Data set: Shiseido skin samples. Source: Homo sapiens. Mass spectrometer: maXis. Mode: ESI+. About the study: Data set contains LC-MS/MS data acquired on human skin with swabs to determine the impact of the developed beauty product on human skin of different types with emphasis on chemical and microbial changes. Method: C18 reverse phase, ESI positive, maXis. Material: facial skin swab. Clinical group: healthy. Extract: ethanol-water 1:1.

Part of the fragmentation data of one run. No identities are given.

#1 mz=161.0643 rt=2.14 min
msms = [(84.9584, 21), (104.0270, 3), (139.0502, 22), (141.9555, 13), (143.9955, 23), (161.0650, 100)]

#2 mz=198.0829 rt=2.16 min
msms = [(141.0460, 2), (145.0507, 3), (154.0566, 22), (163.0262, 2), (176.0707, 22), (177.0683, 2), (178.0623, 3), (189.0466, 3), (193.0358, 2), (198.0828, 100)]

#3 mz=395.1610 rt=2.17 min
msms = [(86.0952, 3), (205.0960, 3), (263.0813, 6), (302.1818, 3), (307.1014, 8), (333.1194, 3), (351.1323, 4), (353.1886, 4), (393.1719, 9), (395.1669, 100)]

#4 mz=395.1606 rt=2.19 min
msms = [(207.9468, 4), (219.0535, 10), (245.0667, 6), (263.0765, 8), (307.1041, 6), (307.1245, 6), (351.1361, 6), (352.1372, 6), (393.1727, 19), (395.1660, 100)]

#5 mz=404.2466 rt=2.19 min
msms = [(139.0338, 19), (190.1178, 24), (219.1234, 18), (229.1217, 24), (353.1060, 20), (357.2009, 18), (372.2559, 25), (387.2250, 100), (388.2253, 31), (402.2191, 26)]

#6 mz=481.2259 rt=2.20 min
msms = [(156.0733, 3), (250.1167, 3), (314.8496, 4), (340.9889, 3), (347.0967, 3), (383.1945, 3), (386.9059, 3), (388.1676, 3), (413.4222, 2), (481.2246, 100)]

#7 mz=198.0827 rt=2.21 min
msms = [(132.0435, 2), (145.0161, 1), (145.0512, 2), (154.0572, 6), (163.0245, 1), (167.0631, 2), (175.0272, 1), (176.0713, 15), (189.0415, 1), (198.0830, 100)]

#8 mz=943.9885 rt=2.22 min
msms = [(223.1548, 7), (467.0155, 6), (507.1471, 6), (517.1827, 8), (591.1899, 6), (704.0121, 5), (779.8588, 11), (895.3271, 8), (903.0020, 6), (943.9910, 100)]

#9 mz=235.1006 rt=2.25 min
msms = [(160.0571, 7), (167.0641, 3), (173.0588, 2), (176.0708, 2), (182.0696, 13), (189.0416, 2), (191.0759, 5), (213.0911, 4), (219.0539, 2), (235.1014, 100)]

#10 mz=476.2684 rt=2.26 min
msms = [(151.0969, 26), (195.1249, 36), (215.0908, 74), (229.1046, 24), (235.0989, 60), (249.0974, 80), (259.1154, 92), (303.1451, 76), (427.2165, 100), (428.2178, 26)]

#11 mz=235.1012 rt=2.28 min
msms = [(145.0533, 4), (154.0563, 7), (160.0571, 16), (167.0625, 9), (175.0273, 3), (182.0700, 31), (204.0840, 5), (213.0884, 6), (219.0569, 5), (235.1012, 100)]

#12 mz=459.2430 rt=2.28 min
msms = [(133.0870, 18), (151.0957, 18), (153.0594, 17), (197.0786, 27), (215.0929, 43), (259.1175, 100), (261.1283, 16), (303.1430, 55), (321.1496, 18), (427.2194, 22)]

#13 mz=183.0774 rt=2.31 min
msms = [(100.9924, 5), (113.0405, 6), (126.0414, 6), (133.9850, 6), (139.0502, 7), (148.0580, 3), (161.0659, 29), (163.0249, 4), (166.0009, 3), (183.0785, 100)]

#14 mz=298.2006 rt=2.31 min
msms = [(95.0881, 11), (123.0807, 14), (140.0539, 13), (146.0522, 15), (204.0732, 9), (235.0996, 8), (268.0753, 13), (278.1530, 9), (288.0064, 15), (298.2009, 100)]

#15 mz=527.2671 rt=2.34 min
msms = [(525.2516, 100), (527.2646, 60)]

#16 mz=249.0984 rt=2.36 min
msms = [(107.0478, 7), (117.0180, 7), (132.0441, 7), (145.0235, 7), (145.0930, 5), (168.0565, 5), (191.0854, 6), (207.0670, 10), (245.0773, 8), (249.0987, 100)]

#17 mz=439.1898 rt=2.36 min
msms = [(188.0794, 3), (218.0438, 4), (270.9691, 4), (271.1231, 4), (307.1034, 4), (308.1274, 3), (329.8850, 4), (395.1595, 4), (437.1974, 13), (439.1928, 100)]

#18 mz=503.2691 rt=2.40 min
msms = [(153.0543, 33), (171.0658, 16), (195.1215, 21), (215.0919, 29), (259.1174, 71), (260.1217, 21), (303.1430, 100), (304.1455, 22), (347.1704, 49), (471.2424, 39)]

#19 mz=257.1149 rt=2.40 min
msms = [(160.0553, 7), (176.0676, 2), (182.0694, 10), (189.0768, 5), (204.0843, 15), (213.0886, 5), (219.0601, 3), (226.0956, 6), (235.1013, 12), (257.1149, 100)]

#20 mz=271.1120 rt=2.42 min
msms = [(99.0446, 4), (168.0533, 7), (182.0676, 4), (189.0592, 5), (207.0542, 4), (231.0593, 5), (234.9495, 6), (249.1021, 7), (255.1006, 11), (271.1124, 100)]

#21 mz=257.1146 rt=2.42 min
msms = [(154.0566, 2), (160.0542, 5), (167.0659, 5), (175.0293, 2), (182.0706, 23), (189.0809, 4), (204.0841, 20), (226.0951, 2), (235.1045, 3), (257.1150, 100)]

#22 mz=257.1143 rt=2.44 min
msms = [(134.0913, 2), (160.0586, 6), (167.0673, 9), (182.0697, 22), (189.0751, 4), (204.0830, 19), (226.0954, 6), (235.1007, 5), (251.0772, 2), (257.1154, 100)]

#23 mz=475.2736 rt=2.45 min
msms = [(133.0846, 18), (145.0875, 13), (177.1138, 5), (189.1100, 8), (251.1481, 11), (257.1266, 6), (263.1503, 6), (269.1588, 4), (307.1772, 5), (475.2765, 100)]

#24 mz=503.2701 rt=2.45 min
msms = [(151.0966, 39), (153.0558, 56), (171.0627, 22), (195.1233, 62), (215.0921, 63), (259.1179, 100), (285.1382, 28), (303.1418, 43), (347.1721, 29), (471.2460, 49)]

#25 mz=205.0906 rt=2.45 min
msms = [(100.9914, 4), (119.0045, 3), (139.0497, 6), (161.0671, 5), (170.9694, 2), (175.0280, 3), (182.0702, 4), (183.0787, 38), (189.0477, 2), (205.0910, 100)]

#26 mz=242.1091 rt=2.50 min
msms = [(145.0544, 2), (154.0562, 2), (167.0617, 4), (189.0398, 2), (198.0829, 4), (207.0528, 2), (219.0515, 2), (220.0968, 13), (237.0610, 3), (242.1096, 100)]

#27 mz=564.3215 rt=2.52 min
msms = [(133.0859, 20), (153.0540, 26), (259.1172, 32), (303.1442, 71), (347.1717, 100), (348.1731, 22), (391.1957, 65), (515.2688, 98), (516.2758, 28), (564.3243, 28)]

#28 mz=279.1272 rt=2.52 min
msms = [(86.0998, 4), (166.0884, 5), (167.0644, 5), (182.0703, 8), (189.0753, 7), (204.0831, 12), (226.0947, 14), (257.1146, 4), (263.0784, 5), (279.1281, 100)]

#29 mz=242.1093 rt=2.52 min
msms = [(145.0546, 11), (152.0605, 22), (161.0724, 6), (167.0624, 29), (174.0713, 16), (177.0684, 6), (189.0793, 12), (198.0889, 6), (220.0976, 19), (242.1075, 100)]

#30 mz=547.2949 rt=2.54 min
msms = [(153.0556, 17), (195.1220, 16), (215.0901, 19), (241.1067, 25), (259.1180, 48), (303.1442, 50), (347.1695, 100), (391.1969, 44), (392.1991, 12), (515.2690, 14)]

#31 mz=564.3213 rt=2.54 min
msms = [(153.0537, 25), (197.0798, 24), (215.0925, 25), (259.1168, 47), (293.1253, 21), (303.1469, 48), (347.1715, 75), (391.1959, 62), (515.2678, 100), (516.2724, 26)]

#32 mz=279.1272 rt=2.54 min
msms = [(86.0949, 7), (160.0518, 5), (167.0652, 12), (182.0693, 17), (189.0780, 6), (204.0835, 16), (211.0904, 8), (226.0960, 13), (257.1116, 8), (279.1279, 100)]

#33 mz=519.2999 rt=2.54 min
msms = [(89.0590, 7), (101.0608, 13), (133.0870, 13), (145.0867, 18), (177.1110, 14), (189.1103, 16), (295.1755, 9), (369.2107, 11), (507.4986, 12), (519.3026, 100)]

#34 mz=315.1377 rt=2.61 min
msms = [(139.0516, 2), (160.0561, 2), (189.0458, 5), (207.0553, 5), (233.0706, 4), (251.0794, 5), (277.0987, 3), (293.1270, 2), (299.1269, 10), (315.1378, 100)]

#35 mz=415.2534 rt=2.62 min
msms = [(133.0838, 26), (177.1129, 45), (219.0507, 14), (221.1324, 15), (277.0984, 16), (283.1785, 14), (315.1365, 100), (378.8663, 27), (399.2805, 17), (415.2476, 64)]

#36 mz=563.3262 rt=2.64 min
msms = [(133.0905, 14), (189.1081, 10), (239.1455, 14), (241.1075, 6), (303.1382, 6), (347.1681, 10), (391.1991, 13), (457.2605, 6), (515.2659, 17), (563.3264, 100)]

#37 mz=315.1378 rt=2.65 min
msms = [(145.0178, 2), (159.0472, 3), (160.0592, 3), (207.0524, 6), (233.0696, 6), (240.0888, 3), (251.0802, 7), (293.1240, 4), (299.1271, 5), (315.1389, 100)]

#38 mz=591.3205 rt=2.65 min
msms = [(153.0546, 58), (195.1205, 28), (197.0817, 22), (215.0911, 34), (241.1062, 36), (259.1176, 92), (303.1435, 100), (347.1682, 68), (391.1972, 79), (559.2966, 65)]

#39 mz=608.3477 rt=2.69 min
msms = [(153.0549, 41), (197.0816, 14), (303.1450, 48), (315.1398, 16), (347.1716, 57), (391.1959, 49), (435.2285, 17), (559.2951, 100), (560.2981, 29), (608.3517, 49)]

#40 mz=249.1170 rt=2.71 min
msms = [(152.0571, 4), (152.1010, 4), (183.0834, 4), (189.0484, 4), (205.0911, 6), (221.1154, 4), (227.1092, 17), (231.1026, 4), (233.0481, 4), (249.1148, 100)]

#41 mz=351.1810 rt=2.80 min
msms = [(89.0607, 26), (153.0588, 45), (173.0770, 100), (197.0777, 28), (217.1037, 86), (259.1195, 36), (261.1317, 53), (305.1575, 24), (349.1794, 29), (351.1785, 29)]

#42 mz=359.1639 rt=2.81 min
msms = [(138.0451, 3), (145.0172, 3), (189.0437, 4), (217.1044, 3), (233.0700, 6), (251.0832, 4), (261.1320, 3), (277.0943, 4), (343.1514, 5), (359.1647, 100)]

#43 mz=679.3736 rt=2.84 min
msms = [(153.0541, 19), (241.1081, 24), (303.1446, 27), (347.1701, 62), (348.1743, 15), (391.1975, 100), (392.1992, 18), (435.2226, 60), (479.2495, 19), (647.3481, 35)]

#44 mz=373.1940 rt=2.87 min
msms = [(89.0594, 29), (133.0872, 44), (153.0568, 40), (173.0813, 62), (217.1067, 74), (261.1301, 100), (305.1543, 56), (347.1739, 37), (349.1816, 38), (373.1887, 30)]

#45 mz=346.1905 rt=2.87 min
msms = [(91.0714, 41), (107.0472, 42), (133.0857, 100), (177.1111, 54), (193.0520, 42), (208.0624, 43), (215.0926, 43), (283.0481, 45), (305.0795, 41), (344.1685, 44)]

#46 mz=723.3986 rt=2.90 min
msms = [(197.0807, 19), (241.1084, 28), (285.1329, 26), (303.1451, 39), (347.1692, 78), (391.1976, 100), (435.2225, 73), (479.2494, 33), (691.3773, 36), (692.3807, 17)]

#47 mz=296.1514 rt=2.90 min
msms = [(125.0920, 15), (151.0143, 21), (179.0061, 13), (182.0691, 21), (189.0474, 19), (207.0525, 16), (237.0987, 16), (251.0759, 14), (273.0443, 13), (296.1523, 100)]

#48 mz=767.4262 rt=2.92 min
msms = [(241.1044, 50), (285.1351, 43), (303.1425, 36), (347.1697, 35), (391.1962, 84), (435.2223, 98), (479.2476, 94), (523.2748, 100), (567.3027, 28), (735.4016, 47)]

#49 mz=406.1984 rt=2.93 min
msms = [(217.1026, 6), (239.1487, 2), (261.1280, 5), (303.1432, 2), (305.1549, 4), (349.1856, 4), (403.6921, 8), (404.1962, 9), (404.6954, 4), (406.1990, 100)]

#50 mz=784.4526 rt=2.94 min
msms = [(259.1120, 16), (285.1311, 17), (303.1438, 17), (347.1681, 17), (435.2194, 18), (479.2533, 29), (523.2771, 27), (567.3024, 45), (735.3965, 40), (784.4537, 100)]

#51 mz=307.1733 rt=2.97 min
msms = [(89.0587, 100), (109.0675, 36), (132.0572, 27), (133.0822, 54), (173.0728, 25), (175.1100, 29), (181.0441, 38), (239.1476, 42), (254.8778, 33), (283.1670, 41)]

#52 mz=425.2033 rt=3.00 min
msms = [(133.0864, 14), (153.0556, 15), (217.1035, 18), (233.0707, 11), (261.1318, 23), (305.1562, 18), (347.1683, 13), (349.1830, 22), (393.2046, 9), (425.2033, 100)]

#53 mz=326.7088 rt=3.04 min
msms = [(89.0595, 72), (124.0795, 11), (133.0856, 100), (166.0897, 20), (167.0722, 17), (177.1130, 32), (188.1044, 21), (283.1736, 24), (311.1306, 11), (311.7935, 13)]

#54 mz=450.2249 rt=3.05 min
msms = [(173.0760, 7), (217.1082, 4), (261.1327, 9), (305.1570, 9), (349.1832, 9), (393.2148, 4), (447.2227, 11), (447.7184, 13), (448.2209, 6), (450.2264, 100)]

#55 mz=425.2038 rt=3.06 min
msms = [(133.0827, 15), (153.0531, 22), (173.0811, 20), (177.1116, 17), (261.1276, 18), (283.1712, 16), (305.1586, 22), (347.1726, 15), (391.1964, 21), (425.2063, 100)]

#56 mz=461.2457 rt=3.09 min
msms = [(133.0870, 50), (153.0535, 45), (173.0789, 48), (177.1149, 30), (195.1252, 37), (217.1065, 57), (261.1355, 52), (305.1547, 100), (349.1847, 65), (393.2069, 65)]

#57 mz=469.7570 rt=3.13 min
msms = [(89.0604, 70), (133.0854, 53), (151.0925, 49), (153.0552, 65), (177.1112, 61), (195.1227, 65), (217.1042, 100), (239.1472, 49), (261.1348, 52), (305.1564, 95)]

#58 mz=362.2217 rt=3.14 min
msms = [(89.0594, 79), (102.0676, 12), (124.0811, 9), (133.0858, 100), (146.0932, 9), (155.0990, 22), (164.1041, 10), (177.1119, 62), (199.1247, 15), (221.1379, 22)]

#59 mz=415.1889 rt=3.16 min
msms = [(189.0475, 11), (233.0682, 18), (251.0800, 30), (277.0960, 21), (348.1577, 10), (381.1955, 32), (381.6959, 9), (392.1854, 100), (392.6870, 41), (393.1893, 13)]

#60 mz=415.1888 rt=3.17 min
msms = [(177.1066, 16), (233.0676, 23), (251.0854, 16), (277.0932, 37), (381.6941, 18), (382.2008, 15), (392.1881, 100), (392.6878, 23), (393.1966, 21), (415.1838, 14)]

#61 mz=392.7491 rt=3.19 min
msms = [(89.0598, 59), (133.0855, 100), (166.0912, 11), (177.1121, 56), (188.1025, 17), (199.1254, 15), (221.1388, 19), (283.1745, 14), (384.2348, 15), (384.7343, 11)]

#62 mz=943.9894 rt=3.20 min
msms = [(241.1075, 13), (464.0100, 8), (479.2418, 6), (503.3813, 7), (586.7205, 6), (611.3307, 14), (708.3705, 6), (747.9144, 7), (752.6499, 8), (943.9911, 100)]

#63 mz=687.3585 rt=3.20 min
msms = [(195.1220, 28), (208.1370, 9), (391.2087, 12), (605.1340, 12), (640.3137, 11), (642.1702, 10), (684.1975, 10), (685.3447, 39), (685.8310, 22), (687.3641, 100)]

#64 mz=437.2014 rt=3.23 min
msms = [(207.0551, 9), (233.0716, 19), (251.0779, 25), (277.0984, 13), (365.1449, 9), (403.2070, 29), (403.7108, 12), (414.2005, 100), (414.7057, 50), (415.2033, 17)]

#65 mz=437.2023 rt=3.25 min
msms = [(89.0602, 54), (90.0630, 29), (111.0430, 23), (133.0858, 100), (193.0639, 23), (193.9436, 22), (230.0989, 22), (263.1273, 38), (406.2439, 24), (419.2246, 25)]

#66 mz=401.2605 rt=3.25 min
msms = [(113.0650, 90), (133.0878, 88), (195.0571, 68), (284.9572, 82), (299.1024, 70), (307.1354, 64), (336.8875, 100), (367.1252, 64), (377.2594, 69), (378.9287, 86)]

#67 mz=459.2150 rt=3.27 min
msms = [(207.0550, 10), (233.0698, 28), (251.0796, 14), (277.0978, 28), (392.1882, 10), (425.2206, 44), (425.7243, 17), (436.2136, 100), (436.7141, 43), (437.2148, 12)]

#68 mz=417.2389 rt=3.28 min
msms = [(89.0600, 100), (133.0854, 87), (134.0904, 10), (166.0895, 12), (177.1116, 52), (188.1029, 19), (210.1167, 10), (221.1371, 18), (232.1312, 10), (283.1767, 11)]

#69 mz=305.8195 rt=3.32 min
msms = [(174.0721, 6), (189.0439, 12), (207.0529, 11), (218.1033, 6), (233.0682, 10), (240.1135, 13), (251.0790, 9), (262.1251, 6), (277.0972, 9), (305.8201, 100)]

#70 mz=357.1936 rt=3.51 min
msms = [(89.0604, 100), (102.0678, 15), (111.0742, 11), (129.0605, 11), (133.0850, 76), (137.0639, 9), (175.0805, 12), (177.1104, 29), (239.1465, 12), (262.1291, 9)]

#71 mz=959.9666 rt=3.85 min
msms = [(91.0554, 16), (183.1514, 17), (299.2012, 26), (317.1300, 15), (373.1101, 20), (411.0234, 15), (451.2164, 18), (662.0837, 26), (902.7299, 22), (959.9608, 100)]

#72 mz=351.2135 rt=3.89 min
msms = [(125.1141, 13), (202.1083, 12), (274.1469, 11), (305.8746, 14), (317.1991, 13), (323.0997, 14), (333.0241, 13), (335.1649, 15), (341.9898, 18), (351.2114, 100)]

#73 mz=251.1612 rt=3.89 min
msms = [(110.1002, 2), (115.9621, 2), (154.9461, 2), (193.9179, 3), (227.9628, 2), (234.0803, 2), (234.9530, 14), (234.9924, 2), (246.9648, 2), (251.1624, 100)]

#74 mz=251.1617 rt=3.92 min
msms = [(75.0415, 5), (95.0487, 4), (121.1105, 6), (192.9398, 4), (218.1151, 7), (222.9174, 6), (232.0139, 5), (234.9505, 29), (240.9614, 6), (251.1626, 100)]

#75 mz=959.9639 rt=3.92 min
msms = [(165.0882, 19), (177.0542, 19), (201.0874, 16), (311.1006, 24), (344.2211, 17), (371.1750, 19), (621.1911, 16), (790.6886, 25), (914.2355, 29), (959.9641, 100)]

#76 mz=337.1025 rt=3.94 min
msms = [(101.0607, 13), (203.0663, 11), (249.8631, 11), (271.8695, 13), (281.2191, 12), (295.1238, 12), (296.9547, 15), (320.2824, 11), (335.2170, 12), (337.1028, 100)]

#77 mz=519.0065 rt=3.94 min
msms = [(89.0617, 33), (101.0575, 43), (133.0876, 81), (134.0920, 50), (177.1140, 95), (178.1208, 32), (306.1518, 30), (498.4966, 33), (507.4970, 100), (508.4977, 29)]

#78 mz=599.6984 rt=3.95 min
msms = [(87.0493, 60), (89.0619, 100), (133.0844, 56), (177.1126, 96), (193.1662, 52), (209.1091, 52), (262.1214, 56), (378.3998, 63), (594.6659, 54), (596.3384, 80)]

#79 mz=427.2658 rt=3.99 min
msms = [(169.0172, 93), (177.1063, 68), (196.9382, 100), (254.1652, 66), (283.8829, 73), (377.1105, 70), (383.8481, 66), (388.8127, 62), (398.8620, 71), (425.3080, 67)]

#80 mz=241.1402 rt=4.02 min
msms = [(122.0306, 19), (159.1151, 21), (177.1228, 12), (199.0638, 13), (203.0886, 19), (209.1203, 18), (241.1429, 100)]

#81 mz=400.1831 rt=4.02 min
msms = [(118.0815, 68), (214.1301, 67), (296.8753, 100), (334.9887, 73), (338.8662, 61), (341.3748, 70), (362.0188, 67), (367.0093, 70), (391.6827, 60), (398.2216, 68)]

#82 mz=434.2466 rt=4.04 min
msms = [(177.1114, 26), (202.1248, 25), (292.8761, 21), (367.8737, 27), (371.1230, 17), (412.3531, 17), (424.2459, 19), (424.8667, 19), (431.7408, 37), (434.2505, 100)]

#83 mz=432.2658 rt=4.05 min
msms = [(103.0738, 100), (103.0929, 50), (133.0892, 46), (147.1039, 43), (184.0678, 39), (324.1620, 35), (373.0162, 37), (381.1975, 41), (387.1831, 38), (404.0850, 39)]

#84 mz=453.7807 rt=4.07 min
msms = [(103.0764, 100), (133.0825, 25), (147.0990, 33), (164.1310, 20), (205.0896, 19), (248.9720, 19), (301.8606, 22), (432.3687, 19), (434.2167, 21), (451.2017, 24)]

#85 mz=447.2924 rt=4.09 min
msms = [(174.0684, 8), (227.1033, 7), (235.0438, 6), (277.0963, 8), (298.1328, 6), (321.8802, 8), (376.8481, 6), (411.2803, 6), (425.2180, 8), (447.2907, 100)]

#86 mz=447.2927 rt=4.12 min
msms = [(89.0605, 23), (129.8888, 18), (133.0818, 21), (134.0892, 15), (193.0438, 20), (226.8949, 17), (233.0708, 17), (401.2769, 17), (445.2863, 30), (447.2893, 100)]

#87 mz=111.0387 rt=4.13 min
msms = [(79.0224, 42), (84.9607, 34), (87.0057, 30), (88.0240, 67), (96.0110, 28), (97.0310, 75), (99.0135, 100), (99.8536, 12), (100.0296, 38)]

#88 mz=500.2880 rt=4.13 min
msms = [(104.0794, 15), (177.1122, 8), (207.0500, 8), (262.1082, 15), (442.5026, 9), (487.2439, 8), (496.0638, 8), (497.8025, 22), (498.2793, 13), (500.2862, 100)]

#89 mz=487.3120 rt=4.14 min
msms = [(89.0620, 24), (103.0752, 100), (117.0941, 37), (147.1021, 33), (177.1109, 64), (221.1360, 37), (233.0778, 27), (480.2589, 28), (481.2551, 32), (485.2877, 32)]

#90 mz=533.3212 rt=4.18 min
msms = [(89.0636, 14), (103.0744, 100), (117.0918, 25), (133.0823, 14), (147.1024, 71), (175.1299, 12), (177.1100, 25), (240.1463, 14), (455.2980, 13), (510.0012, 12)]

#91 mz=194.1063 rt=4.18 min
msms = [(135.1148, 36), (136.1184, 18), (149.1309, 15), (156.9685, 30), (159.0495, 6), (174.9660, 12), (176.9782, 100), (177.1299, 30)]

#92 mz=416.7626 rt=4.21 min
msms = [(103.0748, 100), (117.0882, 55), (147.0997, 62), (168.1013, 28), (202.1165, 28), (235.1561, 47), (314.2205, 22), (336.1840, 22), (353.3203, 22), (415.2384, 21)]

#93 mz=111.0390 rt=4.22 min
msms = [(87.0049, 48), (88.0233, 98), (91.9966, 39), (97.0277, 100), (98.9937, 9), (99.0145, 47)]

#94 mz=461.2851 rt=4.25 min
msms = [(89.0592, 19), (103.0755, 84), (117.0887, 29), (133.0870, 60), (147.1010, 100), (148.1045, 22), (161.1176, 24), (195.1077, 18), (315.1814, 19), (421.2398, 18)]

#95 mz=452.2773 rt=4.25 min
msms = [(103.0777, 41), (117.0912, 44), (133.0851, 100), (147.1051, 43), (151.0806, 39), (161.1141, 38), (165.1097, 37), (177.1135, 67), (182.1107, 30), (400.1997, 35)]

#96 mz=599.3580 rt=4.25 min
msms = [(103.0754, 91), (117.0864, 47), (147.1007, 100), (155.0989, 40), (168.1081, 41), (177.1083, 53), (191.1259, 58), (337.1769, 39), (453.7284, 43), (487.8207, 45)]

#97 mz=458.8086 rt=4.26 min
msms = [(87.0810, 24), (103.0763, 99), (117.0925, 85), (133.0869, 31), (147.1011, 100), (177.1122, 27), (253.1525, 26), (331.0218, 23), (359.8651, 26), (457.2429, 23)]

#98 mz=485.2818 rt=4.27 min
msms = [(89.0613, 6), (103.0749, 22), (117.0887, 7), (133.0885, 7), (147.1029, 11), (280.9204, 4), (482.2737, 4), (482.7931, 10), (483.2897, 4), (485.2821, 100)]

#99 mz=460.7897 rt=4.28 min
msms = [(89.0625, 73), (101.0596, 46), (103.0751, 46), (147.1058, 55), (177.1154, 54), (206.1329, 45), (301.0746, 40), (398.4828, 43), (458.9368, 46), (459.2599, 100)]

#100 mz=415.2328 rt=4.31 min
msms = [(196.0760, 75), (202.1035, 71), (219.1279, 68), (228.1430, 100), (275.1571, 81), (323.8473, 71), (378.2640, 79), (387.4752, 69), (387.6557, 68), (415.2288, 87)]

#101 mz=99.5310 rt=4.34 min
msms = [(79.0160, 43), (88.0235, 100), (97.0067, 19)]

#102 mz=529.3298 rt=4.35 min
msms = [(80.0579, 53), (89.0602, 56), (103.0775, 91), (133.0842, 84), (147.0986, 100), (177.1136, 89), (245.0664, 59), (277.0735, 55), (357.8586, 56), (371.2313, 55)]

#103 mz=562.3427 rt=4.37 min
msms = [(103.0751, 100), (117.0917, 43), (133.0863, 28), (147.1024, 32), (161.1151, 13), (177.1108, 38), (191.1265, 15), (202.1135, 14), (224.1312, 14), (297.1908, 14)]

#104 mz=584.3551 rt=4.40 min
msms = [(103.0759, 100), (117.0906, 54), (147.1023, 43), (177.1127, 16), (191.1274, 17), (239.1344, 17), (337.2243, 15), (380.2057, 15), (412.2711, 15), (480.0074, 15)]

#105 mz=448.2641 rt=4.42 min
msms = [(103.0745, 35), (147.1013, 18), (158.0907, 9), (161.1180, 8), (177.1105, 13), (199.0999, 7), (221.0747, 8), (445.2610, 8), (445.7673, 9), (448.2651, 100)]

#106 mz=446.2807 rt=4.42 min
msms = [(89.0605, 46), (103.0759, 100), (104.0816, 33), (117.0898, 61), (133.0872, 77), (147.1015, 92), (177.1121, 40), (191.1249, 26), (224.1378, 24), (377.2158, 23)]

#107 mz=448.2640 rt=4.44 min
msms = [(89.0600, 16), (103.0753, 38), (117.0948, 15), (133.0848, 26), (147.1020, 24), (161.1191, 11), (173.0968, 17), (209.1344, 14), (445.7543, 13), (448.2639, 100)]

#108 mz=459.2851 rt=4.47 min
msms = [(89.0588, 25), (103.0762, 100), (117.0923, 96), (133.0884, 28), (133.0989, 34), (147.0995, 49), (177.1145, 33), (221.1384, 27), (253.1623, 26), (261.1516, 25)]

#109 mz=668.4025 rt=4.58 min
msms = [(89.0588, 3), (103.0757, 16), (133.0857, 7), (147.0999, 5), (177.1133, 5), (191.1289, 3), (665.4099, 3), (665.9091, 13), (666.4114, 13), (668.3990, 100)]

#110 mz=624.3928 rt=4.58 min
msms = [(103.0732, 35), (117.0894, 42), (133.0864, 40), (147.1013, 62), (158.0977, 21), (285.1079, 22), (519.9104, 22), (621.8788, 43), (622.0347, 100), (622.8903, 33)]

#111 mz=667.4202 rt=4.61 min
msms = [(87.0780, 3), (103.0765, 5), (117.0879, 4), (131.1039, 4), (133.0828, 3), (147.1026, 4), (297.1964, 3), (360.1492, 3), (665.9190, 7), (667.4227, 100)]

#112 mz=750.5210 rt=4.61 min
msms = [(103.0765, 28), (117.0913, 12), (131.1038, 8), (147.1016, 24), (161.1169, 10), (235.1491, 7), (235.1715, 5), (641.3683, 6), (747.4219, 6), (750.5225, 100)]

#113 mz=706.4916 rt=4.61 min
msms = [(103.0743, 8), (117.0909, 17), (177.1101, 8), (219.8743, 6), (323.2142, 6), (441.1732, 6), (562.8082, 8), (680.0220, 7), (693.0693, 7), (706.4980, 100)]

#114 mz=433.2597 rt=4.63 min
msms = [(103.0758, 28), (117.0910, 11), (147.1031, 9), (240.2316, 5), (285.1710, 5), (365.2844, 5), (390.2139, 5), (430.7521, 8), (431.2188, 5), (433.2590, 100)]

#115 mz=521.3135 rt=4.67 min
msms = [(103.0749, 22), (117.0907, 11), (133.0859, 7), (147.1020, 8), (161.1136, 4), (507.4957, 4), (518.3007, 7), (518.8070, 6), (519.3231, 8), (521.3119, 100)]

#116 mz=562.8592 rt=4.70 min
msms = [(89.0611, 24), (103.0752, 100), (117.0922, 42), (129.0893, 22), (133.0863, 42), (147.1010, 35), (161.1165, 25), (177.1131, 27), (221.1356, 24), (235.1511, 22)]

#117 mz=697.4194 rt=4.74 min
msms = [(89.0590, 5), (103.0754, 16), (133.0887, 5), (147.0999, 10), (178.1148, 5), (191.1268, 5), (694.3973, 5), (694.9388, 13), (695.4480, 24), (697.4144, 100)]

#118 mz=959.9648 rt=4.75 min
msms = [(456.9368, 17), (511.3048, 18), (709.2568, 15), (709.6330, 18), (715.3849, 25), (720.6757, 15), (723.7866, 23), (813.5898, 21), (927.9103, 24), (959.9646, 100)]
